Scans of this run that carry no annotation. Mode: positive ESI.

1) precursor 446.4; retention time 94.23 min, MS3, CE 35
-----
pic 292.4 intensité 235
pic 293.4 intensité 999
-----

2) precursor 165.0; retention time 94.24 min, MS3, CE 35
-----
pic 87.0 intensité 20
pic 110.9 intensité 20
pic 123.1 intensité 36
pic 128.9 intensité 175
pic 136.9 intensité 21
pic 147.0 intensité 999
-----

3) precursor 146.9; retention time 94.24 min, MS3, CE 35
-----
pic 69.0 intensité 999
pic 129.1 intensité 49
-----

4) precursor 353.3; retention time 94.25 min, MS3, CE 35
-----
pic 96.9 intensité 883
pic 235.2 intensité 999
pic 335.4 intensité 879
-----

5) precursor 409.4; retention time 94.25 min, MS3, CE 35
-----
pic 226.0 intensité 96
pic 250.9 intensité 111
pic 309.3 intensité 273
pic 353.5 intensité 999
-----

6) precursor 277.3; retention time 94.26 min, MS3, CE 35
-----
pic 107.0 intensité 242
pic 121.0 intensité 493
pic 133.1 intensité 224
pic 135.1 intensité 587
pic 141.1 intensité 382
pic 149.6 intensité 378
pic 163.2 intensité 291
pic 173.3 intensité 280
pic 179.0 intensité 372
pic 193.2 intensité 279
pic 207.2 intensité 479
pic 215.4 intensité 979
pic 231.1 intensité 265
pic 259.3 intensité 999
-----

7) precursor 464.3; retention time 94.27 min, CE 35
-----
pic 293.4 intensité 38
pic 310.4 intensité 78
pic 311.4 intensité 233
pic 446.3 intensité 176
pic 447.4 intensité 999
-----

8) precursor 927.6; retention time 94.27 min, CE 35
-----
pic 292.3 intensité 999
pic 464.5 intensité 357
-----

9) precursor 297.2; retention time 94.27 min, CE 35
-----
pic 261.2 intensité 39
pic 279.2 intensité 999
-----

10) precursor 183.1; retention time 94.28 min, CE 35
-----
pic 129.0 intensité 60
pic 146.9 intensité 581
pic 165.0 intensité 999
-----

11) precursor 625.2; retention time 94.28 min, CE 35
-----
pic 397.4 intensité 49
pic 534.3 intensité 34
pic 547.4 intensité 240
pic 551.6 intensité 101
pic 552.3 intensité 278
pic 553.5 intensité 36
pic 565.2 intensité 993
pic 566.3 intensité 624
pic 567.3 intensité 845
pic 589.2 intensité 999
pic 606.5 intensité 55
pic 607.2 intensité 130
pic 607.9 intensité 32
pic 610.7 intensité 110
-----

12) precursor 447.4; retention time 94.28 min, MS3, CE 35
-----
pic 292.3 intensité 167
pic 293.4 intensité 999
-----

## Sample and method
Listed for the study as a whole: food metagenome, blank sample
MS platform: LTQ-FT (Thermo Fisher Scientific)
Sample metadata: organism: food metagenome; food: Pork hum
Dataset: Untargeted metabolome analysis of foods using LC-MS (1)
